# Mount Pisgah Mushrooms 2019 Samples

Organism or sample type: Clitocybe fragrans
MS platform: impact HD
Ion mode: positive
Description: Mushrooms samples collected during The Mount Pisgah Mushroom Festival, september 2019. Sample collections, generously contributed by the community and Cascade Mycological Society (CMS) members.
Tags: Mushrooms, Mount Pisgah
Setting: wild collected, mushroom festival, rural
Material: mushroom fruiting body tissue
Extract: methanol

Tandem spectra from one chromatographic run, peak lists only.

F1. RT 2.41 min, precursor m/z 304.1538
72.049 (32); 86.066 (35); 98.031 (33); 110.044 (23); 115.027 (24); 116.043 (27); 117.030 (22); 118.038 (19); 130.040 (148); 131.045 (22); 132.056 (394); 133.059 (36); 142.041 (86); 143.048 (20); 144.057 (340); 145.060 (42); 146.036 (42); 159.069 (999); 160.054 (36); 160.072 (102); 170.039 (221); 171.041 (31); 188.051 (158); 189.055 (15); 205.079 (17); 287.126 (66); 288.129 (16); 302.183 (23)

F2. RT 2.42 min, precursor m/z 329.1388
70.032 (69); 84.050 (17); 86.066 (79); 91.025 (93); 110.043 (29); 116.044 (16); 118.040 (18); 119.023 (176); 120.026 (17); 120.055 (125); 129.077 (23); 132.077 (15); 136.051 (999); 137.054 (80); 146.036 (30); 164.071 (60); 166.066 (34); 169.112 (23); 172.112 (15); 183.128 (15); 185.080 (17); 197.109 (21); 215.121 (83); 216.126 (21); 229.138 (123); 230.138 (21); 265.139 (15); 327.176 (25)

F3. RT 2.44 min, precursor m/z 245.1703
70.032 (41); 84.014 (113); 84.051 (39); 86.066 (999); 87.068 (44); 91.025 (24); 95.021 (19); 95.057 (30); 96.014 (24); 120.054 (28); 130.025 (35); 132.077 (63); 140.084 (60); 147.055 (20); 158.094 (97); 159.058 (29); 166.062 (24); 168.071 (25); 172.068 (32); 172.113 (21); 173.076 (27); 181.045 (19); 184.076 (20); 185.086 (131); 186.090 (31); 196.069 (23); 199.104 (23); 226.137 (69)

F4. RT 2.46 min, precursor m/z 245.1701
70.033 (38); 84.014 (117); 86.066 (999); 87.070 (58); 93.041 (21); 95.021 (26); 95.056 (60); 97.037 (25); 105.042 (33); 109.997 (23); 120.055 (54); 130.025 (28); 132.077 (55); 139.059 (20); 140.083 (79); 144.078 (21); 147.082 (23); 158.095 (155); 166.067 (22); 167.085 (20); 172.113 (21); 185.086 (95); 199.102 (25); 200.147 (26); 201.083 (34); 226.139 (110); 227.103 (21); 230.088 (22)

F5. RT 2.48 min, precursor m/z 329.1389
70.033 (97); 72.048 (20); 84.051 (29); 86.067 (49); 91.024 (118); 110.045 (28); 116.043 (18); 118.038 (21); 119.023 (148); 120.026 (20); 120.054 (116); 127.008 (21); 128.046 (18); 129.077 (24); 130.039 (20); 136.051 (999); 137.055 (94); 146.038 (21); 166.063 (38); 169.111 (41); 175.099 (16); 183.094 (16); 183.129 (33); 185.076 (30); 215.122 (95); 229.138 (98); 265.142 (23); 327.182 (19)

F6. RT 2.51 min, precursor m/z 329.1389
70.032 (154); 72.048 (36); 84.051 (40); 86.066 (97); 91.024 (119); 104.079 (47); 107.021 (36); 110.043 (48); 116.044 (40); 119.023 (156); 120.054 (126); 129.077 (66); 136.051 (999); 137.054 (73); 146.036 (42); 166.066 (40); 169.113 (119); 172.110 (33); 173.107 (31); 183.129 (52); 185.078 (45); 186.084 (32); 197.107 (29); 215.121 (317); 216.124 (56); 229.138 (137); 315.097 (51); 327.173 (38)

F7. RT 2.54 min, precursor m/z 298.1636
81.039 (62); 94.995 (999); 95.998 (60); 105.042 (42); 107.058 (49); 109.074 (66); 110.043 (43); 112.024 (63); 113.008 (868); 114.011 (50); 120.055 (47); 137.009 (35); 149.011 (80); 149.074 (35); 151.089 (42); 159.069 (53); 193.077 (39); 199.103 (35); 217.115 (51); 227.100 (47); 233.112 (33); 245.113 (103); 261.108 (160); 263.124 (142); 279.120 (145); 281.136 (581); 282.139 (67); 298.166 (39)

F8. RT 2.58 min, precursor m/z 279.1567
86.067 (43); 91.024 (20); 93.041 (20); 94.995 (58); 103.026 (106); 104.029 (12); 105.042 (13); 110.044 (15); 113.008 (26); 120.055 (999); 121.058 (108); 132.056 (15); 136.051 (12); 158.036 (13); 192.080 (11); 220.079 (18); 262.131 (16); 277.107 (11); 277.148 (32); 279.156 (18)

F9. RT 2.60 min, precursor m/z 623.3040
259.094 (11); 277.105 (127); 278.108 (21); 294.133 (147); 295.117 (680); 296.120 (112); 297.126 (20); 312.144 (999); 313.147 (172); 314.153 (30); 331.945 (10); 334.126 (16); 393.965 (16); 413.971 (10); 415.968 (13); 455.982 (12); 475.990 (17); 477.986 (29); 540.004 (85); 558.016 (29)

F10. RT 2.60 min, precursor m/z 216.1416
70.035 (41); 74.028 (481); 84.052 (60); 91.025 (72); 94.996 (150); 95.019 (51); 95.054 (52); 102.027 (999); 103.028 (108); 105.042 (68); 113.014 (35); 118.039 (39); 120.052 (73); 129.043 (43); 130.040 (200); 131.043 (60); 143.049 (45); 145.052 (38); 154.101 (39); 155.083 (43); 159.011 (44); 160.052 (70); 167.020 (44); 167.987 (61); 170.132 (111); 185.032 (126); 185.062 (48); 194.039 (95)

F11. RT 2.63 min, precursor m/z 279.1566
69.037 (93); 84.014 (66); 86.066 (959); 87.069 (42); 94.995 (68); 103.026 (59); 105.040 (26); 107.022 (23); 110.045 (37); 113.007 (35); 120.054 (999); 121.057 (59); 131.024 (35); 132.057 (21); 136.051 (20); 158.038 (96); 166.064 (157); 172.055 (38); 186.076 (20); 200.052 (22); 216.158 (30); 218.064 (33); 234.170 (28); 236.159 (27); 262.129 (21); 262.164 (24); 277.146 (48); 279.159 (41)

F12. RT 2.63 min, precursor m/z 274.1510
68.017 (107); 84.014 (385); 84.051 (40); 86.067 (37); 94.995 (30); 96.017 (100); 102.026 (45); 103.027 (32); 107.021 (39); 110.044 (40); 111.054 (31); 114.028 (999); 115.031 (84); 120.054 (271); 130.027 (33); 132.038 (32); 142.026 (313); 143.029 (30); 145.043 (38); 147.059 (29); 154.100 (249); 156.056 (33); 158.040 (60); 160.038 (298); 161.040 (33); 161.074 (106); 162.071 (44); 170.040 (66)

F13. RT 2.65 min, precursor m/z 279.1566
69.037 (60); 84.014 (68); 86.066 (712); 87.069 (36); 91.025 (27); 95.057 (25); 103.027 (78); 107.022 (35); 110.045 (49); 120.054 (999); 121.058 (74); 129.078 (44); 131.024 (48); 132.056 (52); 136.036 (28); 158.039 (32); 161.071 (27); 162.076 (37); 166.064 (123); 170.038 (27); 172.055 (42); 182.039 (31); 186.070 (44); 200.054 (63); 218.064 (40); 236.160 (35); 277.144 (48); 279.157 (57)

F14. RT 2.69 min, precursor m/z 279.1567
70.033 (46); 84.014 (120); 86.065 (93); 91.024 (51); 93.041 (67); 101.032 (51); 103.027 (106); 105.042 (43); 107.022 (52); 110.044 (54); 120.055 (999); 121.002 (176); 121.056 (54); 130.041 (74); 132.056 (81); 136.052 (47); 157.041 (44); 160.086 (80); 166.065 (112); 172.055 (107); 172.112 (46); 182.041 (74); 190.069 (41); 200.053 (99); 218.064 (46); 248.158 (46); 263.186 (65); 279.158 (75)

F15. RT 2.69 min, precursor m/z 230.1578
68.016 (25); 69.001 (38); 70.033 (243); 84.050 (18); 86.031 (32); 87.014 (295); 91.026 (17); 98.031 (999); 99.034 (44); 103.027 (35); 105.043 (38); 107.021 (20); 107.058 (17); 109.035 (21); 113.032 (18); 116.044 (226); 117.045 (26); 120.054 (20); 123.053 (17); 127.007 (41); 137.035 (81); 144.059 (18); 167.086 (17); 171.070 (20); 172.068 (20); 173.076 (29); 174.050 (21); 199.058 (20)

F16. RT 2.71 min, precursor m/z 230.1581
68.017 (30); 69.002 (68); 70.033 (229); 79.023 (31); 81.039 (21); 86.029 (49); 86.067 (25); 87.014 (374); 98.031 (999); 99.035 (78); 103.026 (71); 116.044 (195); 117.044 (39); 120.055 (32); 121.014 (29); 126.026 (23); 127.006 (76); 137.034 (75); 141.046 (30); 147.044 (26); 170.054 (21); 172.115 (45); 173.078 (36); 184.146 (22); 186.082 (22); 207.128 (32); 213.072 (22); 230.156 (27)

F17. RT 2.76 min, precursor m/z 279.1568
86.066 (142); 91.024 (13); 93.041 (20); 103.026 (100); 120.055 (999); 121.058 (84); 166.064 (33); 262.165 (10)

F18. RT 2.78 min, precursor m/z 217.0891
79.024 (13); 83.018 (385); 84.023 (21); 84.051 (20); 87.015 (14); 88.995 (13); 91.023 (35); 93.039 (17); 94.997 (17); 95.055 (16); 97.037 (14); 99.016 (96); 101.031 (204); 105.041 (20); 111.017 (708); 112.019 (31); 113.032 (225); 118.039 (16); 120.055 (30); 127.050 (191); 129.029 (29); 137.035 (68); 143.060 (16); 155.048 (999); 156.051 (74); 173.060 (413); 174.065 (29); 217.089 (72)

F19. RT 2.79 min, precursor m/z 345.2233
86.067 (83); 95.031 (480); 96.034 (32); 113.044 (196); 116.044 (49); 154.111 (221); 186.056 (62); 187.125 (54); 215.121 (35); 219.167 (102); 229.139 (28); 230.142 (37); 233.136 (45); 242.154 (40); 263.190 (103); 272.195 (266); 272.696 (46); 273.185 (37); 278.245 (74); 279.690 (29); 291.194 (100); 301.231 (999); 301.733 (369); 302.234 (62); 332.259 (34); 343.156 (82); 343.215 (41); 343.265 (62)

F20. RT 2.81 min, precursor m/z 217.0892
69.001 (32); 72.998 (15); 83.018 (394); 87.015 (29); 88.993 (35); 91.024 (16); 93.040 (16); 99.015 (134); 101.032 (227); 103.028 (17); 105.042 (36); 111.017 (721); 112.022 (46); 113.033 (148); 127.050 (129); 129.029 (42); 129.045 (26); 130.098 (17); 132.060 (15); 135.057 (34); 137.035 (42); 146.072 (19); 155.048 (999); 156.053 (53); 172.064 (16); 173.060 (327); 174.064 (37); 217.089 (79)

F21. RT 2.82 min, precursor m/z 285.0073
65.006 (46); 70.032 (31); 80.018 (22); 86.066 (18); 92.020 (659); 93.023 (35); 94.994 (97); 95.057 (27); 102.063 (18); 108.017 (999); 109.021 (46); 110.032 (82); 113.009 (46); 120.055 (23); 122.033 (21); 129.991 (147); 130.040 (39); 131.990 (34); 155.989 (885); 156.992 (57); 157.986 (20); 161.073 (18); 183.071 (369); 184.076 (75); 185.089 (39); 227.101 (73); 267.120 (51); 283.189 (35)

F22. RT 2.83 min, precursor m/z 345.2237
70.033 (90); 86.066 (376); 95.031 (521); 113.044 (258); 116.043 (171); 154.111 (199); 158.070 (378); 175.097 (253); 184.075 (87); 185.144 (152); 187.124 (150); 199.162 (88); 202.088 (139); 215.122 (85); 229.138 (228); 230.141 (254); 233.134 (112); 269.184 (226); 272.194 (217); 286.187 (125); 291.193 (110); 298.724 (112); 301.232 (999); 301.733 (327); 302.234 (88); 328.211 (105); 343.155 (281); 343.212 (123)

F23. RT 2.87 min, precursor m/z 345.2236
70.033 (44); 72.049 (59); 86.067 (343); 95.031 (380); 113.044 (222); 116.044 (42); 120.055 (49); 132.077 (51); 154.111 (216); 170.061 (66); 184.114 (40); 185.078 (40); 185.145 (368); 186.148 (72); 188.072 (48); 213.142 (93); 219.168 (156); 231.154 (66); 245.170 (41); 263.190 (88); 272.194 (219); 272.696 (69); 278.246 (146); 301.231 (999); 301.734 (255); 302.237 (71); 343.214 (72); 343.265 (47)

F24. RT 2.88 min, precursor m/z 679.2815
86.066 (204); 110.045 (186); 120.054 (267); 125.021 (329); 129.077 (276); 136.050 (275); 172.111 (224); 197.109 (198); 207.032 (199); 215.122 (278); 229.136 (367); 258.131 (302); 263.125 (250); 267.070 (309); 306.141 (185); 347.075 (302); 470.171 (452); 487.202 (321); 530.209 (240); 622.031 (326); 630.226 (387); 647.253 (999); 648.257 (383); 676.324 (243); 676.365 (245); 677.320 (286); 677.371 (346); 679.287 (291)

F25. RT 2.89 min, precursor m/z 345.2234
86.067 (53); 95.031 (459); 96.035 (28); 99.052 (36); 113.044 (172); 154.111 (224); 162.043 (33); 172.112 (26); 185.144 (39); 199.161 (23); 219.165 (40); 228.156 (25); 233.149 (24); 242.155 (54); 245.186 (27); 263.189 (55); 272.195 (240); 272.697 (70); 273.182 (34); 278.247 (34); 279.691 (35); 291.193 (107); 301.231 (999); 301.733 (340); 302.234 (70); 332.260 (34); 343.217 (24); 343.262 (38)

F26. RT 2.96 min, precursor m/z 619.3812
95.032 (27); 229.138 (51); 262.137 (25); 263.126 (30); 289.930 (35); 331.945 (49); 351.952 (29); 393.964 (82); 413.970 (41); 415.966 (56); 455.298 (85); 455.982 (78); 456.305 (26); 475.991 (80); 477.985 (149); 499.289 (138); 500.291 (37); 516.316 (367); 517.318 (124); 532.310 (59); 533.313 (25); 540.004 (422); 541.007 (31); 558.015 (126); 575.390 (999); 576.394 (365); 577.395 (68); 619.379 (202)

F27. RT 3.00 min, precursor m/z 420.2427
106.037 (21); 112.049 (26); 120.055 (76); 124.050 (46); 126.066 (20); 140.046 (36); 146.037 (37); 146.072 (19); 152.047 (21); 166.064 (36); 168.080 (999); 169.084 (110); 170.096 (75); 183.129 (213); 184.132 (25); 196.077 (60); 211.126 (144); 212.129 (23); 299.126 (21); 315.159 (30); 317.139 (93); 318.140 (23); 361.167 (718); 362.170 (145); 363.176 (22); 376.214 (23); 418.272 (31); 420.242 (306)

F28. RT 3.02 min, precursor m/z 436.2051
69.037 (36); 70.033 (20); 84.015 (41); 86.066 (19); 86.960 (22); 111.090 (75); 115.990 (234); 116.993 (20); 120.055 (31); 129.041 (40); 130.025 (44); 142.009 (39); 143.988 (253); 145.036 (20); 159.067 (23); 162.000 (999); 163.003 (73); 163.997 (50); 172.112 (41); 179.028 (21); 183.129 (21); 187.095 (349); 188.099 (44); 290.129 (130); 291.133 (22); 307.157 (31); 361.170 (121); 362.174 (19)

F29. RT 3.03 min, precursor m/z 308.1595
91.025 (54); 93.040 (49); 94.995 (169); 95.031 (161); 95.057 (72); 105.043 (63); 110.008 (66); 110.043 (51); 113.007 (74); 120.054 (98); 154.111 (89); 159.059 (52); 160.066 (50); 164.024 (60); 166.100 (59); 184.113 (117); 185.081 (51); 217.128 (447); 218.101 (126); 218.129 (70); 245.124 (91); 273.121 (999); 274.123 (159); 288.181 (56); 291.131 (188); 292.138 (57); 293.171 (51); 306.193 (72)

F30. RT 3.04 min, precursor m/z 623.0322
159.069 (37); 229.137 (48); 289.933 (41); 331.944 (75); 351.950 (37); 393.964 (134); 413.971 (95); 415.966 (88); 455.983 (147); 457.978 (53); 475.989 (158); 477.985 (275); 516.315 (62); 517.320 (95); 540.004 (771); 541.005 (87); 558.015 (239); 575.391 (83); 576.394 (220); 577.396 (53); 620.379 (47); 621.382 (40); 623.032 (999)
